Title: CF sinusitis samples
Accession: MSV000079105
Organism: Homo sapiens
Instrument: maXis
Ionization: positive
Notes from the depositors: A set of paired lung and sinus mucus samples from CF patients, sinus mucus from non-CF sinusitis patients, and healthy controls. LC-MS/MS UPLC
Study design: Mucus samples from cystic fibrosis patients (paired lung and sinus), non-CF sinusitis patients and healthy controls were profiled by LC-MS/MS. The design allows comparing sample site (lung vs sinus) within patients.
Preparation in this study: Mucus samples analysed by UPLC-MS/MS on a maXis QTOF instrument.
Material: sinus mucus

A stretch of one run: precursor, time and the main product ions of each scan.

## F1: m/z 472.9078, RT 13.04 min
strong (>30%): 200.9544 135.0025
medium (5-30%): 471.4029 471.3251 471.2128 407.2673 404.2686 340.8983 339.1258 337.1532 336.0724 330.8910 325.1228 307.0718 275.1280 272.9174 242.9456 228.0103 226.9626 222.9123 174.9388 158.9664 133.9847 132.9891 130.9884 129.9871

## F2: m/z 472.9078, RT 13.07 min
strong (>30%): 471.3469 200.9544 158.9662 135.0026
medium (5-30%): 471.3078 431.3540 388.2561 383.6659 382.8087 382.6608 344.8304 272.0895 270.9810 255.1147 242.0468 226.9567 200.9975 184.9872 174.9546 145.9695 134.0170 132.9891 129.9879
weak (<5%): 384.0597 378.7892

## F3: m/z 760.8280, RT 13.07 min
strong (>30%): 420.8972 226.9534 158.9634
medium (5-30%): 756.5438 710.8517 556.8474 534.8782 530.8766 509.8309 502.8880 472.9338 430.9109 422.8956 421.9077 413.2777 411.0998 401.9510 362.9261 352.9053 339.2871 336.9230 294.9460 281.9569 268.9471 216.9273 207.9927 200.9528 184.0750

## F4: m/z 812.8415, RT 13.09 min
strong (>30%): 226.9547 150.1279
medium (5-30%): 810.6252 810.5340 809.5599 718.8492 712.3328 676.8732 608.8743 605.9114 582.8616 542.9291 540.9069 472.9049 472.8602 470.9379 430.9196 404.9114 401.9402 389.1860 294.9596 294.9083 270.9745 265.9592 207.9991 200.9552 184.0773 151.1295

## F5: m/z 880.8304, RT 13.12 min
strong (>30%): 472.8977 362.9320 336.9272 226.9518
medium (5-30%): 878.7543 878.5086 824.5554 814.5791 608.8818 540.8981 515.9155 498.9034 488.8785 474.9503 473.9084 469.9222 430.9217 422.8648 406.9566 406.9139 362.9647 352.9153 325.0295 270.9777 265.9604 184.0753 158.9636 134.0216

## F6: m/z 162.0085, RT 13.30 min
strong (>30%): 158.9539 149.9273 149.1218 148.1125 146.1056 144.9302 135.1037 134.9430 134.0992 122.9477 116.9341
medium (5-30%): 156.9678 149.9785 142.9674 139.9824 120.0803 117.9331 116.0045 106.0645

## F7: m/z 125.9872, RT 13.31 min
strong (>30%): 106.9601 106.0071

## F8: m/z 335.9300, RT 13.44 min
strong (>30%): 331.2158 330.9226 319.8904 312.9164 310.9189 297.8926 296.9316 296.8951 294.9044 288.9068 284.9021 279.9321 276.8909 274.9167 265.9105 263.9041 258.8812 256.9091 240.8795 238.8804 232.9346 231.9005 202.9236 199.8732 152.9569
medium (5-30%): 236.9955 211.9233 155.9373

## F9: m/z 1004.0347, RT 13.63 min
strong (>30%): 943.9892 892.1917
medium (5-30%): 946.2440 945.9930 944.9911 940.4309 928.1307 923.6434 908.5961 902.6190 886.0674 842.8865 840.5999 819.6765 815.1586 794.6572 782.1288 778.6873 533.0157 502.8314 363.1808
weak (<5%): 976.6973 951.2769

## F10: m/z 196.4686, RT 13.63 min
strong (>30%): 193.9888 174.9768 156.9639 139.9518 138.9543
medium (5-30%): 188.9302 183.9546 183.9114 175.9748 171.9299 170.9684 160.9210 157.9651 153.9603 152.9503 152.9151 149.9614 148.9469 141.9531 136.9334 126.9138 124.1178 120.9521 118.9337 116.9733 115.9917 114.0940 106.9930

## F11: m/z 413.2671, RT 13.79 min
strong (>30%): 386.9004 379.3471 372.8875 370.8858 367.8723 358.8285 354.8780 354.1090 353.8843 352.8706 350.8785 334.8633 332.8712 320.8986 316.8534 274.8958 256.8877
medium (5-30%): 338.8766 318.8448 317.9392 302.8942 298.3359 266.1507 217.0765 207.1010 193.0807 158.9137 109.1093

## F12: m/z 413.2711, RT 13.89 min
strong (>30%): 368.8936 356.8827 352.8782 350.8838 346.8586 343.3573 337.8845 334.8675 332.8721 329.9312 328.4038 327.8811 326.8764 325.3956 316.8463 313.9101 313.8784 310.9159 301.8352 299.8469 292.9081 286.8302 282.3481 281.8245 276.8803 274.9016 238.9451 202.8952
